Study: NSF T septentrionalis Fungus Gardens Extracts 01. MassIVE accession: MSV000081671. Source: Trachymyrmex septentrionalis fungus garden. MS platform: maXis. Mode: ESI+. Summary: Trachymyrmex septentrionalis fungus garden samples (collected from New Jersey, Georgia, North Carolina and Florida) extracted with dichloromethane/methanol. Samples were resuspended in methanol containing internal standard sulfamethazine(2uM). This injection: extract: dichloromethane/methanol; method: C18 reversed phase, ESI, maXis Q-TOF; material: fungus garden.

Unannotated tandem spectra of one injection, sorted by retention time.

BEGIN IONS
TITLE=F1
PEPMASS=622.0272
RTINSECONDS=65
266.8873 7
285.0280 11
308.0460 8
322.0609 10
324.1570 8
344.9229 8
375.9733 8
384.4630 7
411.1033 7
415.9765 7
463.4412 8
477.1271 6
479.1058 7
503.9910 7
540.0089 11
542.0173 6
600.0203 7
622.0265 100
END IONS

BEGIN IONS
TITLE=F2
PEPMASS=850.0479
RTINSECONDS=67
258.0353 9
378.0956 7
433.1613 9
466.5677 8
497.1321 8
504.9959 7
522.3523 11
533.0720 7
537.5217 7
564.5439 9
585.9407 9
627.2394 9
663.9137 7
669.4807 8
702.7325 8
808.0013 100
808.9941 16
812.2052 9
END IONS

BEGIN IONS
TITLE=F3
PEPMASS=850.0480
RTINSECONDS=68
198.1201 12
230.0024 9
245.0682 10
357.1667 11
382.0836 9
425.0395 9
451.0205 9
491.1228 15
520.4614 9
577.0167 10
580.9226 9
583.9744 10
649.1469 11
675.9780 9
690.0560 9
762.2563 10
807.9919 100
809.0276 12
END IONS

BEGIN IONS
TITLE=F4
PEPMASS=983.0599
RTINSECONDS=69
284.0888 12
310.1309 10
422.9740 10
469.1195 10
531.1134 13
548.5779 13
622.5316 10
655.0866 17
662.9573 11
666.9875 11
678.1617 11
683.7422 16
705.3707 11
717.9985 13
832.4649 16
892.4312 10
895.9850 10
922.0074 100
END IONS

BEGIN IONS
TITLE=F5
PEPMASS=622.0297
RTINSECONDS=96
263.0216 12
310.0162 11
319.9669 15
334.0225 14
348.0597 14
362.0835 11
385.9596 19
393.9708 14
406.2508 13
424.5129 15
465.9766 12
477.9998 14
493.5913 11
531.5085 14
540.0077 26
556.9332 12
558.0226 11
622.0247 100
END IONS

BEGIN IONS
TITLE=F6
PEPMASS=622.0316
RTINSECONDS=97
224.0921 6
288.0444 6
289.9467 6
303.0924 7
367.1973 13
371.9987 7
392.1173 8
401.0979 6
420.1093 6
430.0225 10
440.8716 7
445.0546 7
451.9913 7
456.0363 7
483.0786 9
539.1501 8
540.0044 19
622.0258 100
END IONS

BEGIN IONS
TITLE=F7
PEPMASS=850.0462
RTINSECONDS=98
223.0975 11
333.0220 10
365.9961 15
377.0495 13
383.0683 11
391.1846 10
429.2617 12
501.0454 13
503.3583 10
532.0447 13
577.0449 11
586.9753 14
599.0012 11
621.1658 13
685.8864 14
807.9987 100
809.0213 19
810.0151 13
END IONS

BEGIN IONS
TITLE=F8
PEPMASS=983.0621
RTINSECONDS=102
211.0927 11
267.1201 12
273.1629 12
307.1449 15
447.0841 12
454.0459 10
545.2412 11
574.1436 15
632.9038 11
653.1813 11
683.0812 15
709.9901 11
713.2007 13
714.5104 13
882.0275 12
922.0147 100
923.0842 10
924.0072 15
END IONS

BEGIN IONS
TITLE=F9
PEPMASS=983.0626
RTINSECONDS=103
221.0798 16
309.1748 9
437.1789 6
465.0919 7
517.0417 7
538.0194 7
665.0342 7
698.7516 9
701.3984 7
718.0417 7
745.3167 7
752.8212 7
796.6168 6
816.0069 8
922.0068 100
922.1498 6
922.3522 7
923.0068 16
END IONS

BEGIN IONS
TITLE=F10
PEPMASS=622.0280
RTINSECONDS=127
254.1111 7
309.0846 7
321.1035 7
326.1666 7
351.0726 6
355.1370 7
385.0421 8
398.1516 6
419.1758 8
455.9973 8
459.5497 7
516.0592 8
540.0029 29
549.1758 7
558.0081 9
596.1468 7
607.3172 7
622.0302 100
END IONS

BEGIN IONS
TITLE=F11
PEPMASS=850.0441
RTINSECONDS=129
274.0847 9
293.9402 12
313.1263 10
331.1097 8
349.1207 10
420.2296 9
467.0787 8
528.9728 9
531.6036 12
591.9949 8
627.0452 9
627.1431 9
653.8891 10
667.6593 11
681.2003 8
708.0449 9
807.9982 100
809.0016 13
END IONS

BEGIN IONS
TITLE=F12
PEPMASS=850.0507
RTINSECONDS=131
177.0126 10
231.0051 9
375.1382 9
379.0840 8
384.2019 9
419.1684 8
509.0511 11
520.5851 11
565.2196 9
569.4578 11
597.0571 11
609.0153 11
628.0384 8
657.4579 11
677.8043 10
804.3522 11
807.9987 100
809.0152 30
END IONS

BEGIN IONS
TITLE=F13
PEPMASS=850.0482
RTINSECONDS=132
183.1022 10
238.0480 10
375.0058 9
412.9193 11
468.1536 10
496.5988 11
547.9600 11
552.9117 11
552.9719 11
564.4318 13
627.1833 10
656.2637 10
680.9561 12
682.6468 12
689.0311 14
699.1131 12
808.0089 100
847.0289 12
END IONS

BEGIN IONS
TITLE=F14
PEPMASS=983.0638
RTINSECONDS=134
285.0595 12
355.1127 13
387.0852 7
445.0587 8
548.5402 17
559.1057 13
618.0965 11
634.1962 7
694.0709 13
699.0797 8
722.4912 19
733.7817 12
740.1567 8
777.0894 7
783.9433 9
822.8534 9
851.1996 8
922.0094 100
END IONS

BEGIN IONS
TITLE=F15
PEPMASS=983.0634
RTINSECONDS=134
227.0880 13
291.0759 17
305.0212 20
347.1093 13
407.2075 13
449.2054 22
463.1919 15
482.0967 19
664.2896 13
681.5831 15
707.8953 13
725.9332 18
732.5515 12
735.0204 20
752.0589 13
905.0281 15
922.0149 100
923.0316 27
END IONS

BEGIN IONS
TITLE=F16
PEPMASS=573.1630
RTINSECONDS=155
212.0356 19
229.0440 14
229.1472 17
275.0185 16
276.1360 14
285.1943 16
295.0770 60
295.1094 29
295.1652 24
301.0721 100
302.0823 17
303.0703 24
306.9649 13
312.0680 14
335.1202 14
386.0339 13
454.0991 13
518.1700 12
END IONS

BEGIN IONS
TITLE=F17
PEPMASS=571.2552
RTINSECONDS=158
293.0951 16
293.1167 17
293.1727 19
294.1389 16
295.0853 23
295.1139 27
296.1566 14
301.0746 100
302.0744 18
357.0757 14
388.0104 18
397.0553 14
422.2104 14
495.5628 13
507.1779 14
509.2294 15
535.6122 17
552.2502 17
END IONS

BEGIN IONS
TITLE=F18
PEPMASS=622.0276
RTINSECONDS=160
207.0507 11
209.0462 11
259.0807 11
276.1165 11
283.0786 10
289.9407 10
297.0549 10
305.1688 12
323.1127 10
341.1852 10
353.1959 11
380.0590 10
437.2649 9
454.1550 11
483.2574 17
540.0121 29
576.2830 14
622.0253 100
END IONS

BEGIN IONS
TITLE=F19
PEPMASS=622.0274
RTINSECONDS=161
211.0868 11
232.0164 10
314.0251 12
335.1518 12
341.1267 11
342.1581 9
370.1665 11
421.0606 11
421.1855 9
430.1607 17
477.0495 10
506.2654 11
540.0084 9
557.0466 10
558.0228 13
575.1390 10
620.0999 10
622.0298 100
END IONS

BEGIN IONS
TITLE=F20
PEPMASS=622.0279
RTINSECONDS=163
225.1200 7
281.1586 7
329.1934 9
343.1891 14
354.1208 7
359.1797 8
362.0128 7
364.1116 9
391.0718 8
423.2074 9
470.1889 7
479.0641 8
531.1234 7
540.0080 11
558.8865 8
565.0085 8
620.2356 7
622.0271 100
END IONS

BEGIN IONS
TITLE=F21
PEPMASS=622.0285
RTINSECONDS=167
249.0021 8
295.1157 21
300.0715 10
311.9683 9
314.0764 12
333.2228 9
336.1038 10
351.1302 9
351.1672 9
388.0572 10
394.1185 11
405.1897 9
437.6506 8
455.9899 11
495.0916 9
527.0981 11
540.0134 28
622.0283 100
END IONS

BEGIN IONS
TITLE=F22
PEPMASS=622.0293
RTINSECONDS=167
197.0645 21
246.0821 15
262.9900 13
265.1281 13
304.1503 12
314.0597 12
316.1386 14
317.1735 14
336.0830 13
367.1453 11
391.1670 13
393.9631 12
441.1391 15
478.0017 18
538.2119 16
540.0050 20
543.1062 12
622.0233 100
END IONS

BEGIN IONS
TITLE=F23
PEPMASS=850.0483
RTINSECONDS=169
181.0549 17
201.1172 13
348.1132 14
358.9873 12
408.1778 13
474.5334 14
485.1917 13
508.6064 13
525.0920 14
542.1957 14
566.1342 15
598.2195 13
633.0556 13
650.0449 13
808.0024 100
808.9855 21
811.2171 15
819.3459 14
END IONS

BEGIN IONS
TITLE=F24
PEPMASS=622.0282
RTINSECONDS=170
179.0737 11
208.0920 11
233.1684 11
253.0669 10
307.1489 12
334.1662 10
337.1691 16
339.1134 11
346.0776 11
382.0638 12
414.0731 10
503.0883 13
515.0406 11
540.0005 17
544.2452 10
581.2487 11
591.2750 11
622.0319 100
END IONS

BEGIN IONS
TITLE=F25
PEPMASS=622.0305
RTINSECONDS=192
258.0428 9
265.1087 9
292.1399 8
309.1330 13
311.1306 8
319.0511 9
323.1754 7
347.1010 8
362.1540 9
363.1817 8
378.1870 8
394.0279 9
400.1142 10
474.6964 9
503.1279 8
540.1617 8
558.0250 8
622.0311 100
END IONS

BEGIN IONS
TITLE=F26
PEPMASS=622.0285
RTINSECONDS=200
249.0856 7
271.1315 7
296.1226 7
330.1085 7
341.0923 7
347.0935 11
395.7060 11
402.1142 7
423.1004 7
455.1295 8
481.0616 7
512.1595 8
522.0865 7
523.1979 8
579.2015 7
605.1431 9
612.7439 8
622.0366 100
END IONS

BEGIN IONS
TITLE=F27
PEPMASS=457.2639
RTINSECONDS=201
201.1241 100
214.0576 17
235.0776 12
257.1006 15
267.0996 13
273.1434 14
279.1413 16
282.1699 17
283.0919 13
283.1317 20
309.1952 13
332.1519 13
332.2231 18
333.1660 16
338.1153 17
340.1739 14
439.1863 14
455.2607 15
END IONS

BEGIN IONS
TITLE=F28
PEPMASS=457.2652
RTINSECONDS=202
185.1377 20
201.1222 100
202.1268 34
203.0744 14
229.0882 14
251.9915 15
257.1147 13
279.1757 15
283.1724 13
295.0695 13
298.1259 14
363.1235 13
369.6672 13
377.1127 13
442.0392 13
454.2444 13
455.2276 15
455.2617 19
END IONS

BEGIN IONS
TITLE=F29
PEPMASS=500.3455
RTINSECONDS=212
185.1653 43
213.1590 100
214.1546 14
215.0621 15
231.1002 16
233.1541 14
239.1449 18
271.1696 16
299.0704 20
336.1379 14
344.0396 15
366.1336 14
380.0927 20
390.1268 14
391.2194 18
398.1108 15
442.2774 14
498.2880 16
END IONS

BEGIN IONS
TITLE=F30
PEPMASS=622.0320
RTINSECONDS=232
192.8297 18
223.1351 21
267.1376 17
289.1750 23
301.1565 17
327.0848 16
341.2076 19
352.0279 19
367.1214 21
368.1525 22
404.0621 20
436.2596 19
447.1951 18
449.1677 18
492.1549 19
501.0768 19
539.9943 21
622.0290 100
END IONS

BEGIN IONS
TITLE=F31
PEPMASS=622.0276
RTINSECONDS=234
215.1436 15
247.0856 15
309.2501 22
311.1935 12
317.1523 13
354.6713 18
431.1989 17
452.2895 13
456.1095 13
460.1906 12
460.7043 12
477.9805 16
507.1436 13
560.0237 17
568.7722 15
585.1140 15
620.2762 14
622.0270 100
END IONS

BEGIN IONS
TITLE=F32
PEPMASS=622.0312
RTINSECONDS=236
279.0883 14
283.1659 12
283.2070 13
313.0756 13
330.1906 14
341.1087 12
351.1290 14
368.1810 14
444.1532 13
488.6924 14
505.2395 15
517.2205 13
561.2999 12
569.2198 13
588.2931 14
619.2722 15
620.2624 13
622.0244 100
END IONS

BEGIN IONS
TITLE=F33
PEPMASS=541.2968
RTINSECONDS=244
251.1070 23
256.1277 16
282.1961 35
283.1951 18
305.1036 17
325.1300 23
330.0623 19
334.9936 20
355.1488 17
413.2614 17
422.1744 17
473.1442 17
483.2224 18
488.2491 16
489.2410 20
534.2615 18
539.2504 26
541.2970 100
END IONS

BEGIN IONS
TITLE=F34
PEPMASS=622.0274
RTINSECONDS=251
175.1095 17
243.1506 20
257.0984 16
312.1242 15
339.0665 15
349.1668 21
355.1075 15
356.1750 17
408.7127 16
416.1026 21
441.2622 19
442.1642 18
496.2850 22
567.2323 19
575.2499 15
579.2138 16
619.2177 19
622.0276 100
END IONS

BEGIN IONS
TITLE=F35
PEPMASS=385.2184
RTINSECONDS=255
171.0434 16
191.0981 20
209.0961 15
226.0812 13
241.1924 16
257.1582 24
261.2143 20
271.1707 18
275.1219 16
278.0095 15
297.1206 19
323.2340 12
332.1617 12
337.0894 13
367.1817 14
369.1828 28
369.2133 12
385.2159 100
END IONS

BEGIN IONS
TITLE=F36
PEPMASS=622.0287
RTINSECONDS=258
233.0419 9
272.0624 9
319.0928 9
340.1126 13
345.1750 10
361.1184 9
401.2084 10
402.1931 10
415.2645 9
427.1811 12
439.2792 11
530.3830 9
532.1189 9
538.3066 9
540.0071 22
561.2799 10
606.2298 9
622.0315 100
END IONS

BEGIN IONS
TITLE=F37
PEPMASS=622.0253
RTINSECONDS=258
181.0943 12
211.0069 12
252.0679 13
254.1156 13
281.0938 12
422.4408 19
493.1789 12
535.0644 13
536.2303 12
547.7411 12
568.2173 14
585.2854 12
588.9229 12
618.3292 17
619.2543 16
619.2982 16
620.3428 12
622.0320 100
END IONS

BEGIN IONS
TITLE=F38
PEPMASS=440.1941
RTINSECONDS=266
193.1010 19
195.0568 22
203.1817 100
211.1478 24
221.1895 45
239.2011 85
240.1992 22
243.9701 19
268.2298 21
275.1674 27
281.0542 25
283.1317 19
296.2193 23
309.1918 25
314.2328 94
346.0854 23
349.2142 22
381.1635 19
END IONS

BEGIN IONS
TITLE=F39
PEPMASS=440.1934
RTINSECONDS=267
169.1108 11
176.1059 11
179.1385 11
179.1900 13
203.1792 56
205.1866 10
217.1241 10
221.1900 100
222.1890 12
239.1979 38
257.2117 17
267.1761 11
269.2467 10
311.1396 13
314.2342 44
349.2375 14
362.0743 11
365.2525 12
END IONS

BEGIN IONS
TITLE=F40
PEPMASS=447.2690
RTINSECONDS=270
197.1430 20
203.1807 39
218.1165 20
239.1998 21
251.2275 20
253.1949 21
256.1161 19
265.1596 19
267.2084 26
280.2226 28
290.2109 36
308.2244 100
309.2185 27
314.2322 19
336.2114 42
340.1008 21
354.2231 48
445.2964 21
END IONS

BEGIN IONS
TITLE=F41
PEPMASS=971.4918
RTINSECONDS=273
209.0816 16
337.1010 16
433.3055 29
451.3172 100
452.3316 14
467.3101 34
469.3349 44
470.3266 17
487.3412 18
488.3420 13
506.2495 13
510.0779 17
523.7614 13
557.0560 14
693.2576 16
711.1534 14
750.8457 17
817.2069 14
END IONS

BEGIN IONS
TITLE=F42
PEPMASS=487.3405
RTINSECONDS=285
185.1313 47
229.1640 38
233.1528 50
245.2254 35
263.1736 35
267.1792 40
286.1904 50
289.2005 48
297.2313 36
303.1888 36
314.0550 36
315.1333 40
328.2106 38
405.3326 38
469.3250 47
470.3033 34
485.2460 43
487.3372 100
END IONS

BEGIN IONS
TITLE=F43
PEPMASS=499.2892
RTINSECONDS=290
197.1305 23
201.0870 20
213.1556 19
215.1408 21
219.0413 18
243.1444 20
261.1830 18
279.0984 17
312.2365 18
330.0618 19
339.2605 30
348.1834 17
419.2318 20
435.1909 21
481.1715 18
497.2472 18
497.3058 42
499.2879 100
END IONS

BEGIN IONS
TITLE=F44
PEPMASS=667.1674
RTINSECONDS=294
199.0837 9
204.1787 12
247.1701 9
255.1804 11
317.0640 100
318.0704 15
319.0797 10
320.1474 9
384.2976 10
413.1805 10
414.6992 10
421.7060 11
454.7290 10
515.6848 11
607.3503 12
632.2892 10
659.8690 9
665.3045 11
END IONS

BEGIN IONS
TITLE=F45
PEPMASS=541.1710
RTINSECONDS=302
188.1721 5
195.1053 5
211.1117 4
225.0376 5
251.1401 5
287.0510 5
299.0673 4
299.1383 5
313.2200 5
317.0584 6
323.1752 5
325.9880 5
331.0802 100
332.0851 26
349.7003 4
427.1829 5
504.2628 5
525.2544 5
END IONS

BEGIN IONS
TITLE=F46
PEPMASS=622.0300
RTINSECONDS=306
171.1327 16
178.0815 10
251.1632 9
262.1491 9
265.1833 14
274.9310 9
275.1712 12
302.9445 13
331.0902 9
401.2315 12
477.9917 10
481.1291 12
493.1618 9
499.1450 11
550.2672 9
551.7960 9
608.1810 9
622.0309 100
END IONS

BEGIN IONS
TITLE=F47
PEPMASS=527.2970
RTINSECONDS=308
176.0474 42
177.0953 54
189.1812 42
231.1061 41
237.0589 40
260.1441 38
266.1382 47
300.1624 40
301.1527 37
303.1675 40
454.2563 40
466.3946 39
483.2673 54
507.2700 38
511.3001 55
525.2769 72
525.3147 100
527.2949 95
END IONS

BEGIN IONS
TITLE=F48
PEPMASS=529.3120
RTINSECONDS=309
188.0043 16
203.1065 17
207.1396 16
213.1248 18
223.1661 15
233.1340 16
269.1578 18
295.1697 15
338.2290 19
352.1984 15
371.0208 15
378.2140 16
451.1399 15
472.2673 17
485.3300 15
486.3517 17
527.3196 53
529.3116 100
END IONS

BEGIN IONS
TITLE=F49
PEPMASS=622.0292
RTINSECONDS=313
167.9448 8
171.0723 11
262.1159 14
365.4263 10
454.1099 8
463.4262 8
471.2552 8
477.9804 10
493.2924 9
499.3098 9
504.1835 9
516.7363 12
555.3809 9
562.3101 9
591.1052 9
605.2927 15
619.3763 9
622.0261 100
END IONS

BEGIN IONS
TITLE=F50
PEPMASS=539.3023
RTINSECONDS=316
184.0850 18
187.1440 19
247.0761 25
271.1854 17
287.1736 16
294.9968 17
339.0451 19
381.3156 86
383.2925 100
384.2952 22
420.2967 17
423.3277 24
423.6679 16
429.1382 16
473.3254 17
479.2857 17
483.3544 16
503.2594 17
END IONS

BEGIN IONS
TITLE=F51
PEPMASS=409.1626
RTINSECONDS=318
173.1003 18
175.1212 15
186.0874 12
186.1437 12
194.0915 11
222.9569 14
237.1466 15
254.1599 12
266.1231 11
271.1334 10
281.1537 14
289.1077 11
320.1803 15
344.1014 12
348.9013 14
350.0726 17
365.3211 10
409.1583 100
END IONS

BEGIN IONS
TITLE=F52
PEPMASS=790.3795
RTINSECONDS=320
203.1123 2
211.7632 3
235.1603 2
265.1151 2
267.1233 49
268.1221 7
281.1063 6
283.1016 2
321.1173 2
369.1755 2
387.1802 100
388.1833 19
389.1852 10
409.1613 58
466.8829 2
480.2184 2
557.2141 3
621.3751 2
END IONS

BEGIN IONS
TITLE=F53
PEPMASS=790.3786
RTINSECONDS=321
267.1211 68
267.2364 4
268.1241 14
281.0993 15
311.0287 4
335.2024 5
356.2678 5
387.1819 100
388.1837 26
399.1848 4
409.1620 91
455.3206 5
456.2503 4
467.2669 5
566.3920 5
615.8522 5
678.7047 5
691.8111 5
END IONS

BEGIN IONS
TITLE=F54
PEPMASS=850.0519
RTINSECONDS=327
240.1201 14
275.1969 13
303.2124 15
330.0727 21
364.9102 13
425.1371 12
465.2028 12
511.5207 12
524.7234 12
529.1083 11
544.0841 12
618.3547 18
663.1613 18
708.2818 11
808.0015 100
809.0214 18
846.3262 13
848.5059 16
END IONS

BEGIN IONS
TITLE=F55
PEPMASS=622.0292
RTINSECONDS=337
185.1319 15
207.0781 12
245.1485 14
291.2000 12
319.2048 12
333.2452 15
359.2628 11
421.0694 13
471.2696 12
531.7258 15
555.9531 10
556.2356 10
557.3663 11
568.2883 9
569.2715 10
586.2975 10
620.4373 12
622.0300 100
END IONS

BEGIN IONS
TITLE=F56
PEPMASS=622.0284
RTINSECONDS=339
186.1402 8
245.1556 11
329.1138 9
360.1647 8
413.9937 11
426.2733 9
484.3076 9
497.1324 9
509.3133 7
524.8879 11
538.0056 9
540.1937 8
541.0236 7
567.2993 9
574.8047 10
593.6595 8
599.1486 7
622.0309 100
END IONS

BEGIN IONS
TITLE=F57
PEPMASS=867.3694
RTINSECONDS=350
201.1238 4
203.0654 3
211.1529 3
376.0825 4
415.2109 3
415.3328 5
437.1945 13
453.1664 100
454.1718 28
455.1818 8
514.1151 3
524.3188 4
528.2176 3
530.2444 3
536.1678 4
604.3566 3
613.2062 4
795.1315 3
END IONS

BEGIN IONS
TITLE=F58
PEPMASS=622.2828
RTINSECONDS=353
240.1741 33
268.1471 13
269.1119 12
273.1444 13
297.1676 14
347.0109 15
353.9837 14
398.4064 12
418.0467 13
438.2049 16
480.4744 15
502.2358 57
513.1501 16
530.6486 18
533.2349 14
536.3152 15
562.2620 100
622.2746 63
END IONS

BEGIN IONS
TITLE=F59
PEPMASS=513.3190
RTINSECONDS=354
215.1414 12
225.1099 11
258.1983 12
261.1452 11
274.1793 16
293.1722 13
310.8275 12
318.9215 11
336.1217 21
379.2302 16
389.2770 13
397.1611 12
397.1879 21
420.7531 16
451.3103 12
463.3007 14
511.3363 19
513.3165 100
END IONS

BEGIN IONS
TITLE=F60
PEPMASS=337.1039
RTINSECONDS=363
173.0612 8
175.1064 12
186.1377 7
193.0499 61
217.0496 32
218.0513 8
235.0602 20
255.2091 6
257.2714 17
268.9017 8
271.2115 7
282.1119 7
287.1545 7
291.2276 9
297.0210 8
302.2142 9
303.2278 9
337.1084 100
END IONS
